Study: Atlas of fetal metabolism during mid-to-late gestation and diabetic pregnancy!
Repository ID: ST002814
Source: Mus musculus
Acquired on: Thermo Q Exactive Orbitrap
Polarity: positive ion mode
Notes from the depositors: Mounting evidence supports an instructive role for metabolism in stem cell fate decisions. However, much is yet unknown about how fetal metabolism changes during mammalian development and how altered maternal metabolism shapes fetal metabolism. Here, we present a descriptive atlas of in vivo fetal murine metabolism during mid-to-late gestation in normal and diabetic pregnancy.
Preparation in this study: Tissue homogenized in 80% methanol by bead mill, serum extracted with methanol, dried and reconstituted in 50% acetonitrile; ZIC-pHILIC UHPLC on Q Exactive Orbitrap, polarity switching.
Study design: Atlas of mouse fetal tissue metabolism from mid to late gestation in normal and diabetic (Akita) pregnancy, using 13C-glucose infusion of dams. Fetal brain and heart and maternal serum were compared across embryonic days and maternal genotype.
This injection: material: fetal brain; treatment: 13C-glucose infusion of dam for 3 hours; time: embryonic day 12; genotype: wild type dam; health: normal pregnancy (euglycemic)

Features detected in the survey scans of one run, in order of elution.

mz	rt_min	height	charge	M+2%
445.054	16.59	4.9e3	-	-
212.114	16.64	1.6e4	-	-
545.997	16.64	8.0e3	-	-
199.979	16.64	7.9e3	-	-
178.986	16.64	4.9e3	-	-
188.957	16.64	4.6e3	-	-
355.944	16.64	4.5e3	-	-
384.219	16.64	4.5e3	-	-
288.252	16.64	4.3e3	-	-
174.013	16.64	4.2e3	-	-
376.936	16.64	4.0e3	-	-
218.935	16.64	3.8e3	-	-
212.125	16.70	3.9e4	-	-
437.897	16.70	6.9e3	-	-
197.016	16.76	7.4e4	-	-
198.000	16.76	3.5e4	-	-
212.137	16.76	1.6e4	-	-
252.048	16.76	5.8e3	-	-
347.980	16.76	5.4e3	-	-
166.097	16.76	5.1e3	-	-
213.015	16.76	5.1e3	-	-
262.123	16.76	4.6e3	-	-
274.993	16.82	3.2e4	-	-
375.936	16.82	2.4e4	-	-
173.016	16.82	1.8e4	-	-
212.117	16.82	9.2e3	-	-
421.320	16.82	4.7e3	-	-
220.132	16.82	4.5e3	-	-
194.098	16.82	4.4e3	-	-
205.118	16.82	4.0e3	-	-
394.967	16.82	3.8e3	-	-
274.943	16.87	1.6e4	-	-
233.967	16.87	1.5e4	-	-
212.050	16.87	1.3e4	-	-
450.009	16.87	6.1e3	-	-
419.914	16.87	5.6e3	-	-
370.232	16.87	5.1e3	-	-
214.179	16.87	4.9e3	-	-
259.962	16.87	4.0e3	-	-
193.001	16.87	3.8e3	-	-
273.959	16.93	4.9e4	-	-
257.152	16.93	1.1e4	-	-
196.117	16.93	5.5e3	-	-
297.959	16.99	3.5e4	-	-
156.002	16.99	7.9e3	-	-
95.040	16.99	5.7e3	-	-
189.123	16.99	4.7e3	-	-
299.955	16.99	4.5e3	-	-
174.148	16.99	4.2e3	-	-
286.200	16.99	4.1e3	-	-
378.899	17.05	2.0e4	-	-
180.002	17.05	6.7e3	-	-
223.985	17.05	5.4e3	-	-
203.993	17.05	4.4e3	-	-
304.936	17.05	3.9e3	-	-
154.086	17.05	3.7e3	-	-
143.039	17.11	1.6e5	-	-
212.013	17.11	6.5e4	-	-
212.174	17.11	5.0e4	-	-
212.065	17.11	1.6e4	-	-
212.115	17.11	1.1e4	-	-
167.106	17.11	5.8e3	-	-
321.912	17.11	5.5e3	-	-
222.965	17.11	5.4e3	-	-
268.103	17.11	5.2e3	-	-
298.958	17.11	4.9e3	-	-
135.080	17.11	4.5e3	-	-
156.138	17.11	4.3e3	-	-
178.968	17.16	8.1e3	-	-
178.902	17.16	5.0e3	-	-
288.194	17.16	4.1e3	-	-
300.201	17.16	4.0e3	-	-
100.039	17.16	4.0e3	-	-
206.138	17.16	3.9e3	-	-
199.014	17.16	3.8e3	-	-
212.121	17.22	9.2e3	-	-
536.861	17.22	7.7e3	-	-
384.219	17.22	4.8e3	-	-
153.127	17.22	4.8e3	-	-
282.972	17.22	4.7e3	-	-
198.016	17.22	4.6e3	-	-
418.891	17.28	2.5e4	1	-
199.995	17.28	1.2e4	-	-
212.074	17.28	1.2e4	-	-
217.081	17.28	9.8e3	-	-
102.013	17.28	7.7e3	-	-
340.028	17.28	5.1e3	-	-
538.837	17.34	7.6e3	-	-
261.945	17.34	5.6e3	-	-
316.990	17.34	5.4e3	-	-
203.052	17.34	4.3e3	-	-
462.881	17.34	4.0e3	-	-
374.902	17.40	2.7e4	1	-
196.966	17.40	9.3e3	-	-
438.839	17.40	7.6e3	-	-
356.004	17.40	5.6e3	-	-
187.107	17.40	4.8e3	-	-
335.156	17.46	6.1e3	-	-
219.982	17.52	3.4e4	-	-
118.120	17.52	8.4e3	-	-
171.172	17.52	6.0e3	-	-
266.914	17.52	5.9e3	-	-
220.919	17.52	5.3e3	-	-
190.143	17.52	5.0e3	-	-
150.026	17.52	3.8e3	-	-
212.177	17.58	6.2e4	1	-
212.130	17.58	5.4e4	-	-
126.052	17.58	1.6e4	-	-
202.068	17.58	1.2e4	-	-
262.937	17.58	1.0e4	-	-
215.973	17.58	8.2e3	-	-
171.088	17.58	4.6e3	-	-
112.076	17.58	4.5e3	-	-
223.050	17.58	4.3e3	-	-
120.972	17.63	4.6e4	1	12
162.929	17.63	3.2e4	-	-
203.955	17.63	3.2e4	-	-
296.925	17.63	2.9e4	-	-
195.982	17.63	2.8e4	-	-
136.949	17.63	1.8e4	-	-
384.904	17.63	9.8e3	-	-
218.895	17.63	9.3e3	-	-
144.043	17.63	7.9e3	-	-
118.072	17.63	7.9e3	-	-
198.961	17.63	6.9e3	-	-
222.946	17.63	6.9e3	-	-
278.927	17.63	6.3e3	-	-
140.959	17.63	5.4e3	-	-
195.976	17.63	5.1e3	-	-
240.918	17.63	4.9e3	-	-
104.059	17.63	4.2e3	-	-
186.944	17.69	8.1e4	1	14
212.061	17.69	5.9e4	-	-
340.914	17.69	2.3e4	-	-
422.863	17.69	1.5e4	-	-
458.884	17.69	7.6e3	-	-
198.096	17.69	6.3e3	-	-
161.998	17.69	5.6e3	-	-
260.911	17.69	5.3e3	-	-
103.087	17.69	4.3e3	-	-
144.138	17.69	4.2e3	-	-
340.040	17.75	1.1e4	-	-
524.855	17.75	9.5e3	-	-
462.856	17.75	7.6e3	-	-
244.902	17.75	5.3e3	-	-
284.866	17.75	5.3e3	-	-
300.909	17.75	5.1e3	-	-
239.148	17.75	4.6e3	-	-
202.921	17.80	7.1e4	-	-
164.930	17.80	3.5e4	-	-
218.948	17.80	2.8e4	-	-
362.896	17.80	1.8e4	-	-
406.886	17.80	1.8e4	-	-
296.050	17.80	1.6e4	-	-
306.927	17.80	8.8e3	-	-
264.933	17.80	7.8e3	-	-
528.828	17.80	7.6e3	-	-
490.868	17.80	7.3e3	-	-
168.043	17.80	6.4e3	-	-
280.910	17.80	5.8e3	-	-
188.027	17.80	4.6e3	-	-
153.050	17.80	4.0e3	-	-
226.936	17.86	6.5e4	1	15
268.892	17.86	4.5e4	-	-
212.010	17.86	4.4e4	-	-
186.911	17.86	1.5e4	-	-
362.022	17.86	1.3e4	-	-
328.909	17.86	1.2e4	-	-
284.919	17.86	1.0e4	-	-
306.901	17.86	8.2e3	-	-
450.849	17.86	6.6e3	-	-
384.878	17.86	6.6e3	-	-
204.922	17.86	6.3e3	-	-
512.850	17.86	6.2e3	-	-
608.838	17.86	6.2e3	-	-
146.925	17.86	6.0e3	-	-
292.907	17.92	4.7e4	-	-
484.894	17.92	4.3e4	-	-
206.943	17.92	4.1e4	-	-
358.879	17.92	3.2e4	-	-
398.871	17.92	2.6e4	-	-
250.932	17.92	2.6e4	-	-
308.885	17.92	2.5e4	-	-
374.856	17.92	1.6e4	-	-
226.904	17.92	1.6e4	-	-
414.848	17.92	1.2e4	-	-
212.053	17.92	1.1e4	-	-
266.896	17.92	1.0e4	-	-
402.014	17.92	9.5e3	-	-
118.100	17.92	8.2e3	-	-
424.022	17.92	7.6e3	-	-
396.874	17.92	6.5e3	-	-
294.905	17.92	6.1e3	-	-
294.922	17.92	6.0e3	-	-
89.108	17.98	1.7e5	1	-
158.165	17.98	1.7e5	1	-
79.022	17.98	1.2e5	-	-
312.906	17.98	2.5e4	-	-
464.843	17.98	2.1e4	-	-
356.896	17.98	1.7e4	-	-
378.877	17.98	1.7e4	-	-
530.813	17.98	1.4e4	-	-
286.927	17.98	1.1e4	-	-
570.807	17.98	8.9e3	-	-
440.876	17.98	8.7e3	-	-
546.791	17.98	7.8e3	-	-
444.849	18.03	1.1e4	-	-
506.849	18.03	7.4e3	-	-
139.029	18.03	6.6e3	-	-
167.046	18.03	5.9e3	-	-
804.753	18.09	8.0e3	-	-
142.005	18.15	3.8e4	-	-
706.338	18.15	1.0e4	2	-
791.790	18.15	9.0e3	-	-
718.800	18.15	6.2e3	-	-
392.286	18.15	5.3e3	-	-
758.818	18.20	6.4e4	-	-
621.854	18.20	4.7e4	-	-
727.818	18.20	4.6e4	-	-
590.854	18.20	4.6e4	-	-
769.809	18.20	4.0e4	-	-
853.791	18.20	3.7e4	1	-
906.773	18.20	3.7e4	-	-
643.836	18.20	3.5e4	-	-
895.782	18.20	3.5e4	-	-
698.791	18.20	2.6e4	-	-
979.765	18.20	2.4e4	-	-
946.792	18.20	2.2e4	-	-
915.792	18.20	2.1e4	-	-
990.755	18.20	1.9e4	-	-
128.946	18.20	1.6e4	-	-
166.974	18.20	1.5e4	-	-
801.311	18.20	1.4e4	2	-
948.762	18.20	1.4e4	-	-
664.347	18.20	1.3e4	2	-
728.319	18.20	1.2e4	-	-
917.763	18.20	1.2e4	-	-
957.785	18.20	1.2e4	-	-
707.809	18.20	1.2e4	-	-
749.799	18.20	1.1e4	-	-
770.310	18.20	8.2e3	-	-
658.771	18.20	8.1e3	-	-
604.806	18.20	7.0e3	-	-
896.283	18.20	6.9e3	-	-
142.122	18.20	5.0e3	-	-
716.827	18.26	1.5e5	1	-
632.845	18.26	1.5e5	1	-
548.863	18.26	1.4e5	1	-
800.809	18.26	1.1e5	1	-
884.791	18.26	9.2e4	1	-
610.863	18.26	8.4e4	1	-
694.845	18.26	7.6e4	1	-
654.827	18.26	7.3e4	-	-
446.845	18.26	7.3e4	-	-
674.836	18.26	6.7e4	-	-
128.968	18.26	6.7e4	-	-
663.845	18.26	5.4e4	1	-
842.800	18.26	5.3e4	1	-
968.774	18.26	5.3e4	1	-
738.809	18.26	5.3e4	1	-
705.836	18.26	5.1e4	1	-
685.827	18.26	5.1e4	-	-
778.827	18.26	4.9e4	-	-
747.827	18.26	4.7e4	-	-
926.783	18.26	4.7e4	-	-
256.058	18.26	4.5e4	-	-
811.800	18.26	4.4e4	-	-
822.791	18.26	4.3e4	-	-
592.827	18.26	4.2e4	-	-
789.819	18.26	3.6e4	-	-
508.845	18.26	3.5e4	-	-
873.801	18.26	3.3e4	-	-
601.845	18.26	3.2e4	-	-
212.032	18.26	3.2e4	-	-
168.968	18.26	2.8e4	-	-
128.947	18.26	2.6e4	-	-
862.810	18.26	2.6e4	-	-
486.837	18.26	2.5e4	-	-
614.810	18.26	2.5e4	-	-
696.818	18.26	2.5e4	-	-
831.810	18.26	2.5e4	-	-
559.854	18.26	2.1e4	-	-
780.800	18.26	2.1e4	-	-
864.781	18.26	2.0e4	-	-
216.066	18.26	1.9e4	-	-
760.790	18.26	1.9e4	-	-
143.984	18.26	1.8e4	-	-
782.773	18.26	1.8e4	-	-
612.836	18.26	1.7e4	-	-
633.346	18.26	1.7e4	2	-
636.792	18.26	1.6e4	-	-
717.329	18.26	1.6e4	2	-
927.284	18.26	1.4e4	-	-
665.818	18.26	1.3e4	-	-
405.198	18.26	1.2e4	-	-
128.961	18.26	1.2e4	-	-
844.772	18.26	1.2e4	-	-
517.863	18.26	1.2e4	-	-
581.836	18.26	1.1e4	-	-
759.320	18.26	1.1e4	-	-
748.329	18.26	1.1e4	-	-
118.005	18.26	1.1e4	-	-
875.772	18.26	1.1e4	-	-
168.937	18.26	1.0e4	-	-
969.275	18.26	9.7e3	2	-
537.872	18.26	9.4e3	-	-
790.319	18.26	9.3e3	-	-
539.845	18.26	8.7e3	-	-
833.782	18.26	8.7e3	-	-
622.356	18.26	7.5e3	-	-
79.647	18.26	6.5e3	-	-
506.872	18.26	5.6e3	-	-
402.881	18.31	1.6e5	1	-
252.927	18.31	1.5e5	-	-
486.863	18.31	1.1e5	1	-
464.881	18.31	1.1e5	1	-
570.845	18.31	9.7e4	-	-
380.873	18.31	9.3e4	-	-
424.863	18.31	9.2e4	-	-
442.899	18.31	7.3e4	-	-
208.938	18.31	5.7e4	-	-
105.042	18.31	5.1e4	-	-
147.998	18.31	4.7e4	-	-
676.809	18.31	4.4e4	-	-
72.081	18.31	3.9e4	-	-
579.863	18.31	2.9e4	-	-
552.809	18.31	2.6e4	-	-
937.774	18.31	2.6e4	-	-
530.828	18.31	2.4e4	-	-
104.008	18.31	2.1e4	-	-
675.338	18.31	1.3e4	-	-
928.754	18.31	1.3e4	-	-
186.956	18.31	1.3e4	-	-
211.951	18.31	1.2e4	-	-
885.294	18.31	1.2e4	2	-
165.012	18.31	1.1e4	-	-
623.826	18.31	9.4e3	-	-
720.772	18.31	9.1e3	-	-
592.800	18.31	8.7e3	-	-
686.329	18.31	8.6e3	-	-
938.273	18.31	7.5e3	-	-
70.316	18.31	6.5e3	-	-
82.027	18.31	6.2e3	-	-
140.971	18.37	6.9e4	-	-
128.970	18.37	4.7e4	-	-
180.963	18.37	3.5e4	-	-
169.003	18.37	3.4e4	-	-
228.950	18.37	3.1e4	-	-
184.961	18.37	2.2e4	-	-
850.787	18.37	1.9e4	-	-
128.960	18.37	1.9e4	-	-
257.099	18.37	1.7e4	-	-
116.082	18.37	1.5e4	-	-
235.013	18.37	1.0e4	-	-
976.761	18.37	9.0e3	-	-
128.993	18.42	5.9e4	-	-
128.916	18.42	4.8e4	-	-
682.823	18.42	2.0e4	-	-
724.814	18.42	1.9e4	-	-
713.823	18.42	1.6e4	-	-
892.778	18.42	1.6e4	-	-
693.814	18.42	1.4e4	-	-
735.804	18.42	1.3e4	-	-
128.933	18.42	9.6e3	-	-
113.071	18.42	5.1e3	-	-
732.801	18.49	3.8e4	-	-
648.819	18.49	3.6e4	-	-
564.837	18.49	3.2e4	-	-
816.783	18.49	2.6e4	-	-
626.837	18.49	2.1e4	-	-
462.819	18.49	1.9e4	-	-
670.800	18.49	1.9e4	-	-
710.818	18.49	1.8e4	-	-
586.819	18.49	1.7e4	-	-
144.920	18.49	1.5e4	-	-
312.891	18.54	1.4e5	-	-
334.872	18.54	1.0e5	-	-
290.883	18.54	1.0e5	-	-
396.873	18.54	6.4e4	-	-
228.909	18.54	6.4e4	-	-
290.909	18.54	6.4e4	-	-
542.855	18.54	6.3e4	-	-
356.854	18.54	4.6e4	-	-
186.917	18.54	4.6e4	-	-
374.891	18.54	3.9e4	-	-
418.855	18.54	3.4e4	-	-
268.901	18.54	3.3e4	-	-
502.837	18.54	3.0e4	-	-
396.847	18.54	2.6e4	-	-
144.973	18.54	2.6e4	-	-
480.855	18.54	2.6e4	-	-
224.912	18.54	1.9e4	-	-
440.837	18.54	1.9e4	-	-
458.873	18.54	1.8e4	-	-
84.912	18.54	1.7e4	-	-
252.889	18.54	1.6e4	-	-
500.867	18.54	1.1e4	-	-
350.847	18.60	6.5e4	-	-
306.857	18.60	5.6e4	-	-
558.829	18.60	4.4e4	-	-
